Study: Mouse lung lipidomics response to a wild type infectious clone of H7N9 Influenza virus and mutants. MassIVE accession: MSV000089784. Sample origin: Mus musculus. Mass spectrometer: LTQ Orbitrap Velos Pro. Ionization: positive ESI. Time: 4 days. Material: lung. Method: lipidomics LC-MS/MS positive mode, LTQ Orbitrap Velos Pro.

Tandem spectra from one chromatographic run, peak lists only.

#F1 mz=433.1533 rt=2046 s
147.0796[1]; 159.0043[2]; 187.1490[1]; 215.0732[7]; 222.9821[7];
226.9834[2]; 244.9308[10]; 271.1723[2]; 275.1720[1]; 279.0438[18];
318.9424[1]; 320.9531[29]; 322.8721[6]; 335.1353[3]; 377.0490[100];
377.9453[2]; 415.2176[2]

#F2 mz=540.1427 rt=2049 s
182.1510[2]; 195.1035[3]; 238.8631[4]; 283.1128[6]; 285.0684[5];
318.1886[2]; 331.2053[2]; 341.4032[2]; 343.1943[2]; 346.0979[3];
391.3760[4]; 399.3096[3]; 409.4085[4]; 425.3446[3]; 433.1739[3];
435.2720[3]; 437.2769[3]; 441.2901[2]; 455.1383[2]; 459.4503[6];
460.7266[4]; 462.2165[3]; 465.2640[4]; 466.2762[3]; 474.7031[4];
477.4722[22]; 479.6773[3]; 482.3740[4]; 495.1835[39]; 496.1324[3];
498.3286[2]; 503.9769[6]; 507.1074[12]; 522.2294[35]; 523.1158[100];
531.7341[5]

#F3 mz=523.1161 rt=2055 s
184.1483[3]; 206.9511[6]; 208.0049[3]; 209.0522[9]; 222.9808[38];
224.0038[17]; 224.9882[32]; 269.0437[2]; 281.0064[54]; 281.9984[26];
282.9699[85]; 283.7930[4]; 297.0338[23]; 298.0161[12]; 298.9968[55];
300.0807[14]; 300.9659[20]; 359.1988[2]; 392.0427[3]; 403.0404[2];
434.3946[3]; 441.3095[2]; 445.9642[5]; 459.3561[4]; 460.3850[4];
463.4050[6]; 465.3217[5]; 467.0275[2]; 477.3811[8]; 478.3374[4];
487.4282[2]; 490.9906[4]; 504.5165[21]; 505.2599[100]; 506.3120[4];
507.1747[5]

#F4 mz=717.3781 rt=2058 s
272.1699[12]; 297.7512[20]; 307.2094[15]; 356.2661[23]; 377.2736[10];
387.3119[14]; 407.3628[11]; 413.4610[10]; 419.0316[10]; 430.2102[15];
433.3509[22]; 451.5243[10]; 510.5085[10]; 531.4849[10]; 532.5793[31];
569.6486[10]; 572.1135[10]; 574.5480[10]; 576.5510[41]; 579.7131[12];
587.4044[14]; 604.5657[14]; 619.6271[63]; 620.6824[12]; 633.4170[10];
635.3898[18]; 641.5190[10]; 654.2075[47]; 656.0637[16]; 657.6478[44];
659.4474[35]; 671.7123[17]; 683.6232[10]; 698.8252[25]; 699.6625[100];
700.5098[34]

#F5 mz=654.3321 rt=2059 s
159.1822[1]; 193.0521[1]; 256.1170[1]; 341.3339[2]; 342.3432[2];
369.3096[2]; 370.2444[2]; 417.0930[1]; 445.2610[2]; 448.3554[2];
458.9015[2]; 468.4247[1]; 469.4239[10]; 475.3854[1]; 489.0700[8];
491.5044[2]; 503.4717[1]; 507.0063[4]; 515.6748[1]; 538.4969[1];
549.1295[4]; 567.3822[2]; 573.5239[3]; 578.4653[2]; 581.5045[1];
587.6940[1]; 591.5635[5]; 594.4108[3]; 598.4205[7]; 608.5660[2];
609.3683[2]; 618.3768[1]; 619.3647[2]; 636.3636[14]; 637.3117[100];
638.3458[3]

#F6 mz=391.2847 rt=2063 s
113.0400[35]; 148.9467[96]; 166.9690[25]; 233.0975[2]; 261.0175[26];
277.7595[1]; 279.1395[100]; 289.1930[1]; 345.3397[1]; 373.3308[7];
374.3434[1]

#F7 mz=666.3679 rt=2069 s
213.1635[1]; 215.1429[3]; 223.0518[4]; 241.1950[1]; 243.1741[1];
271.2057[8]; 279.1143[8]; 335.1768[10]; 433.1535[6]; 453.1225[9];
509.1845[41]; 565.2477[12]; 621.3098[100]

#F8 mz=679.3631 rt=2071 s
184.0820[25]; 195.0380[8]; 309.2352[6]; 322.9911[8]; 341.3510[12];
347.3471[7]; 376.3036[6]; 395.2762[7]; 407.3380[7]; 423.3792[16];
427.4319[7]; 494.4719[13]; 497.3790[6]; 507.3229[7]; 509.5735[8];
515.1118[12]; 532.3759[9]; 536.2631[9]; 538.4278[9]; 549.4092[6];
574.3013[10]; 582.8579[7]; 592.0920[9]; 602.5594[8]; 615.4708[9];
616.7324[12]; 619.5947[13]; 621.2236[19]; 622.6245[10]; 633.5889[13];
634.3726[18]; 637.6061[14]; 643.1981[15]; 660.6976[26]; 661.5088[100];
662.4542[35]

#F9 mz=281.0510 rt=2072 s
105.0604[12]; 109.1168[2]; 113.1506[4]; 121.0991[3]; 123.0831[10];
127.1522[3]; 149.0927[2]; 151.1427[7]; 157.1646[7]; 165.1127[4];
167.1980[2]; 169.1728[6]; 179.2170[5]; 181.0883[4]; 189.2043[2];
197.1628[2]; 199.1266[2]; 201.1020[2]; 203.1930[3]; 206.0775[4];
207.2247[8]; 209.2004[4]; 210.0860[2]; 211.1534[5]; 217.2025[3];
219.2058[5]; 220.9854[16]; 223.0595[17]; 225.1429[2]; 235.2322[11];
239.2211[9]; 245.2432[16]; 246.1908[6]; 253.0970[6]; 263.1935[100];
264.1567[20]

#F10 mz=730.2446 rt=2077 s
184.0773[5]; 206.9922[7]; 223.0130[20]; 267.0458[3]; 281.0193[13];
297.0516[17]; 315.0299[5]; 341.1000[6]; 355.0809[43]; 356.1618[1];
371.0961[63]; 372.2137[2]; 389.0349[1]; 429.1102[100]; 429.9918[2];
445.1133[99]; 463.0385[4]; 503.2190[3]; 519.2450[8]; 545.5311[3];
589.5193[5]; 650.1609[1]; 651.1661[7]; 665.7638[3]; 667.1320[46];
670.5947[3]; 711.9075[1]; 712.6191[1]

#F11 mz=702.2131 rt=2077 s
183.9738[5]; 207.0613[6]; 222.9510[20]; 229.0103[5]; 280.9756[9];
297.0435[18]; 313.2624[8]; 315.0964[5]; 325.2061[3]; 339.3601[5];
341.1152[4]; 355.0119[24]; 364.2859[8]; 371.1217[59]; 390.4446[3];
418.2431[3]; 429.0042[61]; 445.1535[100]; 463.1307[8]; 467.4485[16];
507.1697[9]; 517.4597[8]; 519.2025[14]; 561.4619[4]; 570.3021[3];
581.2608[3]; 589.6418[4]; 640.6942[3]; 642.4278[6]; 651.2401[8];
659.1254[3]; 665.5327[6]; 667.0049[86]; 683.9604[11]; 684.6776[18];
685.5621[13]

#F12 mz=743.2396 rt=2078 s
184.1190[38]; 306.1549[8]; 318.9559[7]; 336.1337[10]; 351.9440[8];
355.3672[8]; 441.2021[12]; 459.2656[8]; 461.3640[9]; 465.4308[8];
521.0812[11]; 555.4060[9]; 570.6875[18]; 600.6862[9]; 602.4388[28];
603.1423[11]; 613.4183[16]; 623.5221[7]; 629.3954[10]; 644.5355[27];
645.6056[39]; 655.3278[10]; 656.5393[17]; 661.2589[20]; 668.8518[8];
669.4799[19]; 682.7092[12]; 683.6006[52]; 684.4952[22]; 685.6400[14];
698.4364[40]; 711.4708[16]; 713.9144[8]; 724.8522[23]; 725.5209[100];
726.6306[18]

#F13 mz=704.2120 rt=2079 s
184.0259[40]; 185.1907[5]; 222.9773[10]; 224.9832[5]; 282.0120[4];
297.0792[6]; 299.1591[19]; 315.0597[4]; 317.1103[5]; 354.9713[5];
356.1723[10]; 356.9953[9]; 371.1051[15]; 372.1045[11]; 373.0623[23];
429.1326[10]; 430.2006[13]; 431.1593[29]; 445.2196[23]; 446.0905[18];
447.0852[53]; 464.0871[4]; 500.4348[4]; 519.2305[6]; 521.2535[6];
563.6186[19]; 567.8315[3]; 641.6306[4]; 653.2559[7]; 659.4476[5];
660.5168[5]; 667.4440[4]; 669.1680[100]; 685.7651[9]; 686.5176[27];
687.4455[6]

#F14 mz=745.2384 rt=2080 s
183.9824[100]; 185.0788[9]; 353.1656[10]; 361.2206[22]; 461.1387[15];
490.2420[8]; 529.3527[8]; 545.5135[20]; 553.8090[7]; 560.5580[18];
564.1375[17]; 578.5294[10]; 580.1555[31]; 603.5371[8]; 604.6462[14];
615.4894[16]; 621.5962[17]; 631.3743[11]; 646.5819[10]; 647.4932[43];
657.5850[11]; 659.6320[7]; 660.2808[10]; 669.4243[12]; 682.6104[8];
684.8197[12]; 685.4583[43]; 686.3774[15]; 687.3267[13]; 689.5088[13];
700.3684[19]; 701.6998[10]; 705.1417[10]; 726.5895[39]; 727.5747[88];
728.4275[11]

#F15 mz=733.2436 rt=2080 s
183.9398[100]; 184.9659[4]; 207.0089[5]; 209.0797[4]; 222.9989[7];
223.9929[6]; 225.0502[5]; 281.0789[4]; 281.9590[4]; 282.9760[4];
297.0903[8]; 297.9828[8]; 298.9992[5]; 300.0774[4]; 342.0126[3];
355.0370[10]; 356.0836[17]; 357.1166[20]; 357.9872[13]; 371.0894[13];
372.1176[27]; 373.1619[28]; 374.0843[23]; 429.0438[13]; 430.0667[34];
431.1299[41]; 432.0113[52]; 445.1631[10]; 446.0485[27]; 447.0942[45];
448.1235[51]; 522.0719[9]; 654.2236[10]; 669.4540[13]; 670.1541[54];
715.5332[4]

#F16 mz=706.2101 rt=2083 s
165.9952[2]; 183.9970[100]; 184.8430[3]; 209.0298[2]; 222.9609[5];
224.9726[2]; 297.1707[3]; 299.0899[4]; 317.2932[3]; 357.2026[3];
358.1475[2]; 359.1071[3]; 364.3049[2]; 372.2167[3]; 373.1169[9];
374.2155[10]; 375.0746[3]; 429.2249[2]; 431.1471[6]; 432.1484[6];
433.1749[4]; 447.1853[18]; 448.1197[6]; 449.0909[12]; 465.2642[3];
519.4264[2]; 521.5245[4]; 551.3361[2]; 565.5795[2]; 655.0773[3];
659.2737[3]; 661.5355[5]; 670.2660[9]; 671.1595[31]; 688.3242[11];
689.1627[3]

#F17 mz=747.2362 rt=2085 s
183.9979[100]; 184.9655[7]; 313.3823[2]; 371.1971[2]; 463.4043[1];
478.1608[3]; 479.2837[1]; 490.4584[2]; 496.3332[3]; 497.4294[1];
508.4563[3]; 525.2941[1]; 559.5923[2]; 574.4592[1]; 605.4442[1];
606.4866[9]; 610.3780[2]; 613.1779[1]; 617.3743[2]; 623.3972[2];
648.6069[2]; 649.5927[9]; 665.1212[2]; 688.0535[4]; 689.0413[2];
715.4041[2]; 728.6819[4]; 729.5796[10]; 730.5422[3]; 731.1534[1]

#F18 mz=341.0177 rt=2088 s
73.0651[4]; 99.0885[6]; 110.9809[3]; 125.0375[3]; 137.1550[7];
151.0862[4]; 151.9232[3]; 157.1571[3]; 163.1715[2]; 165.1083[6];
170.0154[3]; 177.1866[3]; 179.0691[3]; 186.1419[2]; 199.1262[2];
210.2538[3]; 212.2657[3]; 214.2157[2]; 221.2275[6]; 243.2005[2];
253.0773[8]; 263.2905[3]; 267.3322[11]; 270.3210[3]; 281.3422[20];
283.1874[6]; 284.1313[3]; 285.2871[9]; 295.2715[11]; 296.1675[3];
299.3280[9]; 305.2746[42]; 306.2834[7]; 323.3099[100]; 325.1248[85];
326.0301[58]

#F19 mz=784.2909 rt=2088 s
93.0703[1]; 95.0861[2]; 98.9843[2]; 100.1122[32]; 105.0700[1];
107.0852[1]; 109.1018[1]; 119.0852[2]; 120.9656[2]; 124.9995[2];
133.1001[2]; 146.9812[2]; 149.1333[1]; 155.0102[6]; 184.0732[100];
185.0768[8]; 186.0781[2]; 187.8751[1]; 207.9977[16]; 211.0379[2];
231.8004[1]; 256.1761[1]; 313.2751[2]; 359.0341[1]; 577.5182[4];
599.5106[3]; 611.2653[1]

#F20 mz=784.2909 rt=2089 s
184.0613[55]; 185.0759[5]; 207.9922[13]; 263.2931[4]; 297.1090[5];
337.2356[5]; 355.0862[5]; 364.3168[9]; 370.9887[10]; 403.4329[5];
421.3050[19]; 429.1449[6]; 445.2802[7]; 473.2716[7]; 577.5173[16];
599.5653[100]; 600.5667[5]; 611.1304[6]; 642.5316[14]; 643.5793[28];
648.4879[5]; 659.6710[4]; 667.3177[5]; 686.5262[10]; 697.5522[21];
699.2015[4]; 723.5394[4]; 724.6887[21]; 725.6493[31]; 741.4918[6];
748.5437[7]; 752.2673[9]; 765.5376[10]; 766.5382[32]; 767.3442[5];
768.3041[4]

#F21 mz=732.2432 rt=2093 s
184.0682[6]; 206.9643[6]; 208.9879[3]; 223.0083[17]; 224.0749[6];
225.0852[5]; 281.0161[14]; 282.0215[5]; 282.9452[8]; 297.0856[15];
298.1547[6]; 299.1142[11]; 341.0760[6]; 343.2183[3]; 355.0334[30];
356.1322[10]; 357.0347[24]; 371.1076[31]; 372.0628[26]; 373.0573[45];
429.0760[43]; 430.0619[33]; 431.0643[95]; 445.1202[39]; 446.1462[31];
447.0785[100]; 463.0434[3]; 465.0741[4]; 519.0472[5]; 521.1918[11];
652.6765[3]; 653.2798[8]; 667.2626[5]; 668.6909[12]; 669.2917[60];
670.1969[3]

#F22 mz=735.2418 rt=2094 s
183.9699[100]; 184.9625[7]; 208.9543[2]; 224.0264[3]; 224.9286[4];
281.0476[2]; 283.0475[3]; 284.0781[2]; 297.0408[3]; 299.0779[5];
300.1293[2]; 355.0886[2]; 356.1405[5]; 357.0486[7]; 358.0220[6];
359.0167[4]; 372.0765[5]; 373.1144[10]; 374.0098[12]; 375.0992[10];
376.0104[4]; 430.0716[5]; 431.1242[10]; 432.0372[17]; 433.1425[13];
434.0544[11]; 445.1502[2]; 446.1230[2]; 447.1119[11]; 448.1014[20];
449.0825[12]; 450.1178[13]; 522.1904[2]; 524.1890[3]; 656.1139[3];
671.9774[27]

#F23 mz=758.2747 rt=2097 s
184.0303[100]; 185.1913[7]; 221.1785[5]; 264.9164[2]; 281.0653[58];
298.9053[2]; 341.1447[15]; 355.0594[11]; 392.2697[2]; 395.3455[2];
415.1145[4]; 429.1172[36]; 445.2422[2]; 491.3363[2]; 495.5737[2];
496.4672[2]; 503.0520[65]; 504.1114[2]; 548.2746[3]; 573.5955[6];
574.5174[3]; 575.4894[2]; 599.6667[4]; 617.5557[23]; 637.4968[2];
659.6138[2]; 660.7344[2]; 671.5170[3]; 673.5413[4]; 697.8990[4];
698.5964[28]; 699.5731[11]; 713.5001[2]; 739.8713[8]; 740.6401[14];
741.5837[3]

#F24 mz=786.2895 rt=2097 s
100.1123[71]; 101.1156[6]; 109.8915[2]; 125.0005[2]; 184.0732[100];
185.0769[3]; 207.9977[8]; 231.0433[2]; 232.1599[2]; 273.9885[2];
318.6640[2]; 330.2131[2]; 368.9705[2]; 374.8720[2]; 420.3101[2];
420.3336[1]; 449.3130[2]; 494.3853[2]; 512.2625[2]; 566.6484[2];
570.6347[2]; 580.2266[2]; 587.8092[2]; 601.5167[4]; 629.8882[2];
640.4723[2]; 643.6345[2]

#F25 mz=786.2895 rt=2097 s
183.9689[45]; 208.0484[5]; 364.2537[2]; 373.0457[2]; 392.3320[3];
423.3629[3]; 431.0930[3]; 481.3785[2]; 505.3148[3]; 518.1473[3];
579.5186[4]; 599.5448[3]; 600.5819[6]; 601.5620[100]; 602.6249[4];
613.1368[3]; 644.5685[4]; 645.6351[7]; 646.6483[3]; 655.4242[3];
658.1794[3]; 661.5278[4]; 668.3453[3]; 669.2202[5]; 688.2562[5];
697.5847[3]; 698.6154[4]; 699.5646[7]; 725.5154[4]; 726.5253[10];
727.5774[7]; 728.5709[3]; 749.5675[3]; 754.6445[5]; 767.5607[9];
768.5826[14]

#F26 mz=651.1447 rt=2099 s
185.1068[31]; 217.0989[13]; 221.0970[28]; 267.1510[14]; 269.1971[14];
273.2518[14]; 299.2117[18]; 317.2185[16]; 325.2989[18]; 341.2974[100];
355.0613[51]; 367.4275[13]; 415.2837[14]; 429.2630[29]; 445.2404[15];
464.2793[14]; 466.3402[29]; 489.1993[18]; 498.1570[14]; 503.4885[13];
505.4534[15]; 511.3574[13]; 524.3461[14]; 553.4903[15]; 559.6113[14];
563.3231[30]; 574.4296[13]; 591.3792[44]; 593.5099[26]; 595.2900[40];
596.6348[16]; 606.6356[32]; 614.8287[21]; 616.3299[14]; 632.9021[80];
633.6567[84]

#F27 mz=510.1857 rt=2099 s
163.0602[2]; 237.0791[100]; 238.0795[35]; 239.0758[76]; 311.0967[2];
313.0948[4]; 357.0676[1]

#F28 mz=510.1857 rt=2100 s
237.0311[14]; 238.0292[6]; 239.0388[13]; 313.1329[2]; 460.2270[4];
461.1132[100]; 461.8963[4]

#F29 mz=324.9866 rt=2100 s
87.1102[3]; 127.0824[3]; 140.9765[5]; 153.0658[3]; 170.1859[2];
182.1893[3]; 185.1789[3]; 191.1552[3]; 193.2449[3]; 195.1698[5];
203.0607[3]; 213.1530[4]; 219.2744[5]; 221.2449[3]; 222.1364[3];
226.1628[2]; 235.2303[5]; 245.2679[4]; 247.2398[3]; 249.1525[3];
251.2993[5]; 253.0293[5]; 261.2926[3]; 265.2183[10]; 267.0835[23];
268.2348[7]; 279.3083[29]; 280.2756[11]; 281.1702[11]; 283.0331[22];
284.0389[4]; 289.3095[14]; 297.0216[8]; 307.3337[100]; 308.3657[14];
316.1527[3]

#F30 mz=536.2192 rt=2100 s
127.1441[1]; 147.0653[4]; 149.0448[56]; 166.9004[1]; 167.0554[9];
180.8116[1]; 217.1770[1]; 221.0842[13]; 223.0633[10]; 225.0425[3];
225.7604[1]; 237.0795[4]; 239.0947[5]; 250.1421[1]; 281.0511[73];
299.0618[100]; 304.7786[1]; 326.9646[7]; 341.0186[11]; 344.9763[23];
355.0686[3]; 359.0283[14]; 415.0365[46]; 449.0646[1]; 503.1076[2];
532.6389[1]

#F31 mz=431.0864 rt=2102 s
208.8891[2]; 237.1191[2]; 311.3272[1]; 318.9167[4]; 320.9001[9];
341.0261[15]; 342.0367[15]; 343.0161[100]; 343.9041[2]; 361.0994[2];
413.3339[2]; 415.1271[1]

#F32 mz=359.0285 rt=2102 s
116.9661[8]; 137.1285[10]; 208.8936[10]; 216.8289[13]; 261.8885[9];
270.9911[21]; 287.0063[67]; 288.0069[29]; 289.0033[100]; 315.6789[9];
327.0595[9]

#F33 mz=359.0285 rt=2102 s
97.0978[4]; 117.1107[4]; 127.1207[4]; 151.1625[4]; 159.1477[5];
171.1201[6]; 175.1393[6]; 184.8974[4]; 201.1652[6]; 211.1120[8];
242.9353[5]; 245.1872[6]; 246.2984[4]; 247.1240[19]; 255.1523[5];
267.3107[17]; 269.0352[28]; 269.9649[12]; 271.0714[65]; 288.1447[4];
289.2867[7]; 296.1859[12]; 299.0331[9]; 301.3044[4]; 303.2512[12];
304.3002[6]; 313.3506[10]; 314.2508[51]; 315.1309[14]; 326.2242[7];
327.3839[3]; 334.8694[4]; 340.3209[9]; 341.2443[100]; 342.3264[29];
343.0606[18]

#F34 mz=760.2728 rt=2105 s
166.0118[2]; 184.0038[100]; 185.0236[7]; 280.9621[11]; 282.0249[6];
283.0950[6]; 341.0916[3]; 342.0095[2]; 343.1106[2]; 355.0428[4];
356.1031[2]; 364.2731[2]; 371.1275[4]; 429.2735[4]; 431.1779[4];
473.3822[3]; 474.3065[4]; 475.0833[2]; 497.3024[2]; 503.1944[5];
504.2159[4]; 505.1582[11]; 575.5886[34]; 606.7826[2]; 618.7332[3];
619.4921[9]; 635.6381[2]; 636.5728[2]; 662.4899[2]; 675.5376[3];
697.5273[2]; 700.5579[3]; 715.6501[2]; 741.8702[5]; 742.5425[9];
743.3857[6]

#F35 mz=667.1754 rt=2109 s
261.2784[2]; 283.3326[1]; 327.2815[2]; 341.2725[4]; 369.3697[2];
384.1292[2]; 391.2455[1]; 411.9997[2]; 421.1853[1]; 429.1266[1];
430.2365[2]; 431.2109[1]; 483.4631[9]; 488.4691[1]; 538.3593[2];
547.4094[1]; 553.5598[2]; 566.3939[2]; 567.3326[2]; 569.5270[2];
581.3951[3]; 587.5871[6]; 590.2718[1]; 591.4933[1]; 604.6210[1];
605.6248[6]; 606.6766[2]; 622.4457[14]; 623.3638[100]; 624.3628[3];
625.1519[2]; 633.3282[2]; 637.7874[1]; 649.7996[3]; 650.4960[8];
651.3851[6]

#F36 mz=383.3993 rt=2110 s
99.1286[5]; 103.1012[62]; 109.0448[8]; 123.0746[8]; 135.1609[14];
147.1360[11]; 151.1450[6]; 161.1155[6]; 175.1515[32]; 176.2211[21];
177.1558[6]; 179.1810[6]; 189.1873[6]; 207.1290[10]; 223.2227[5];
229.2915[11]; 237.2739[5]; 247.2888[23]; 251.7223[6]; 253.2003[13];
257.2896[6]; 261.2904[5]; 271.1903[16]; 281.1537[9]; 285.3403[9];
301.2608[11]; 306.2099[9]; 323.2922[28]; 325.2749[9]; 326.2388[10];
327.1103[10]; 328.0942[5]; 338.3185[73]; 339.2335[6]; 365.2936[100];
366.3616[52]

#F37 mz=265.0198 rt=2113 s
95.1183[2]; 107.0186[4]; 109.0397[3]; 115.0579[2]; 123.0269[4];
127.1010[7]; 135.0169[2]; 137.0565[4]; 149.0054[14]; 149.8092[3];
151.1729[6]; 163.0676[5]; 165.1661[5]; 167.0205[6]; 177.1359[8];
180.1382[2]; 183.1135[4]; 187.1870[3]; 191.1975[7]; 193.0818[2];
201.1373[7]; 202.0603[2]; 203.1871[4]; 204.0278[3]; 205.1341[9];
209.0580[5]; 210.1830[2]; 219.1470[6]; 223.0611[7]; 229.1292[14];
236.2315[3]; 237.1152[3]; 246.2742[5]; 247.1797[100]; 247.9936[7];
254.9180[5]

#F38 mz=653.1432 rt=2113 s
196.9652[8]; 211.1993[8]; 221.0385[8]; 243.2241[8]; 249.0453[8];
281.0562[20]; 295.1587[11]; 339.2621[10]; 341.3044[44]; 342.2873[17];
355.0794[18]; 367.4233[11]; 395.3647[12]; 397.2134[11]; 415.0556[39];
429.1269[17]; 447.1508[16]; 468.3410[40]; 506.2515[11]; 512.4498[17];
532.3253[8]; 541.3190[11]; 549.2597[13]; 579.3951[9]; 589.5754[9];
590.5158[12]; 593.4448[19]; 594.8624[9]; 595.5021[16]; 597.2445[83];
601.8529[8]; 607.5331[27]; 608.5422[42]; 635.1801[95]; 636.3303[47];
637.1871[100]

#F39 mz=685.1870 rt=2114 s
108.9334[7]; 148.9505[6]; 149.0448[56]; 150.0447[7]; 167.0552[9];
170.8842[5]; 215.2714[5]; 221.0839[50]; 222.0845[19]; 223.0636[10];
225.0427[48]; 226.0423[10]; 239.0944[27]; 260.9898[5]; 281.0518[13];
282.0539[8]; 285.0099[24]; 286.0082[18]; 299.0613[20]; 300.0609[13];
341.0174[69]; 342.0182[63]; 355.0699[56]; 356.0699[64]; 359.0283[96];
360.0286[100]; 367.7382[7]; 400.9829[11]; 401.9857[7]; 418.9953[10];
429.0898[25]; 429.2987[5]; 430.0888[35]; 600.6014[5]; 631.6348[6]

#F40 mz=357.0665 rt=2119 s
113.1412[2]; 115.0041[6]; 133.0387[7]; 176.1284[1]; 227.1914[3];
245.2272[16]; 251.0150[1]; 257.1950[1]; 267.0192[17]; 267.9892[16];
268.9748[100]; 270.0807[4]; 271.0291[1]; 285.0499[2]; 287.1174[3];
299.2131[1]; 312.2318[4]; 315.1514[2]; 321.3005[2]; 339.2086[7];
340.1993[2]; 341.1411[8]
